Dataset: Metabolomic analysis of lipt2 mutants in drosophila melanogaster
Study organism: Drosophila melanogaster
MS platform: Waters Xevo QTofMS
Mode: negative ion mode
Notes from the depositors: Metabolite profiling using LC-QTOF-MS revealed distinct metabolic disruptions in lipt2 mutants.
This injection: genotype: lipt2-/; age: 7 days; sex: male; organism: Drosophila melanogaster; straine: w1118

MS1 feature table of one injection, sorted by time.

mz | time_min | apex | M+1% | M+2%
181.860 | 14.04 | 2.0e0 | - | -
144.972 | 14.06 | 1.6e1 | - | -
134.941 | 14.06 | 8.1e0 | - | -
104.953 | 14.06 | 7.1e0 | - | -
253.139 | 14.06 | 3.0e0 | - | -
78.920 | 14.06 | 2.0e0 | - | -
87.044 | 14.07 | 1.3e1 | - | -
181.074 | 14.08 | 2.2e1 | - | -
116.975 | 14.08 | 1.2e1 | - | -
110.902 | 14.08 | 1.1e1 | - | -
120.930 | 14.08 | 1.1e1 | - | -
134.893 | 14.08 | 6.1e0 | - | -
155.008 | 14.08 | 5.1e0 | - | -
120.039 | 14.08 | 4.1e0 | - | -
83.049 | 14.08 | 2.0e0 | - | -
94.928 | 14.09 | 9.1e0 | - | -
133.015 | 14.09 | 5.8e0 | - | -
243.158 | 14.09 | 5.1e0 | - | -
223.014 | 14.09 | 4.1e0 | - | -
74.942 | 14.10 | 1.6e1 | - | -
175.095 | 14.10 | 9.0e0 | - | -
169.050 | 14.11 | 1.6e1 | - | -
131.948 | 14.11 | 8.1e0 | - | -
203.094 | 14.11 | 4.5e0 | - | -
182.991 | 14.13 | 1.8e1 | - | -
87.008 | 14.13 | 1.2e1 | - | -
168.990 | 14.13 | 1.1e1 | - | -
91.004 | 14.13 | 6.1e0 | - | -
143.031 | 14.14 | 1.7e1 | - | -
157.994 | 14.14 | 1.5e1 | - | -
128.008 | 14.14 | 8.1e0 | - | -
102.953 | 14.15 | 1.2e1 | - | -
111.084 | 14.15 | 4.1e0 | - | -
226.143 | 14.16 | 1.5e1 | - | -
143.979 | 14.16 | 7.8e0 | - | -
157.088 | 14.17 | 1.0e1 | - | -
191.093 | 14.17 | 9.1e0 | - | -
134.899 | 14.17 | 8.1e0 | - | -
170.080 | 14.17 | 6.1e0 | - | -
90.025 | 14.17 | 3.2e0 | - | -
117.017 | 14.18 | 7.1e0 | - | -
89.025 | 14.20 | 2.9e1 | - | -
181.072 | 14.20 | 2.7e1 | - | -
173.118 | 14.20 | 2.0e1 | - | -
114.052 | 14.20 | 6.3e0 | - | -
209.165 | 14.21 | 1.9e1 | - | -
110.904 | 14.21 | 1.4e1 | - | -
158.087 | 14.21 | 5.2e0 | - | -
363.162 | 14.22 | 5.8e0 | - | -
182.072 | 14.22 | 4.1e0 | - | -
177.855 | 14.22 | 2.0e0 | - | -
155.067 | 14.23 | 2.3e1 | - | -
87.013 | 14.23 | 9.1e0 | - | -
281.137 | 14.23 | 8.8e0 | - | -
439.207 | 14.23 | 4.0e0 | - | -
111.080 | 14.23 | 3.0e0 | - | -
215.127 | 14.25 | 2.4e1 | - | -
108.903 | 14.25 | 1.5e1 | - | -
60.017 | 14.27 | 9.1e0 | - | -
99.043 | 14.27 | 5.1e0 | - | -
83.027 | 14.27 | 5.1e0 | - | -
89.027 | 14.28 | 2.4e1 | - | -
133.010 | 14.28 | 1.1e1 | - | -
219.050 | 14.29 | 2.2e1 | - | -
94.927 | 14.29 | 1.0e1 | - | -
245.043 | 14.30 | 6.1e0 | - | -
171.073 | 14.30 | 6.1e0 | - | -
471.221 | 14.30 | 5.4e0 | - | -
173.119 | 14.31 | 1.1e1 | - | -
96.969 | 14.32 | 2.8e1 | - | -
266.179 | 14.32 | 1.8e1 | - | -
87.009 | 14.32 | 8.1e0 | - | -
154.087 | 14.32 | 6.1e0 | - | -
87.046 | 14.34 | 1.4e1 | - | -
310.164 | 14.34 | 1.4e1 | - | -
91.003 | 14.35 | 7.1e0 | - | -
238.107 | 14.36 | 1.9e1 | - | -
231.157 | 14.36 | 1.6e1 | - | -
169.050 | 14.37 | 9.5e0 | - | -
141.096 | 14.37 | 7.4e0 | - | -
143.036 | 14.38 | 2.4e1 | - | -
101.021 | 14.38 | 1.1e1 | - | -
117.016 | 14.38 | 8.1e0 | - | -
135.047 | 14.41 | 7.1e0 | - | -
131.944 | 14.41 | 6.1e0 | - | -
212.985 | 14.42 | 7.1e0 | - | -
199.133 | 14.43 | 1.4e1 | - | -
327.181 | 14.44 | 2.9e1 | - | -
181.071 | 14.44 | 2.8e1 | - | -
158.993 | 14.44 | 1.2e1 | - | -
258.168 | 14.44 | 6.5e0 | - | -
187.129 | 14.45 | 1.2e1 | - | -
409.193 | 14.45 | 6.1e0 | - | -
101.024 | 14.46 | 1.3e1 | - | -
370.220 | 14.49 | 1.7e1 | - | -
102.958 | 14.51 | 1.1e1 | - | -
129.017 | 14.51 | 8.9e0 | - | -
479.280 | 14.52 | 1.5e1 | - | -
134.898 | 14.52 | 1.2e1 | - | -
313.213 | 14.53 | 2.9e1 | - | -
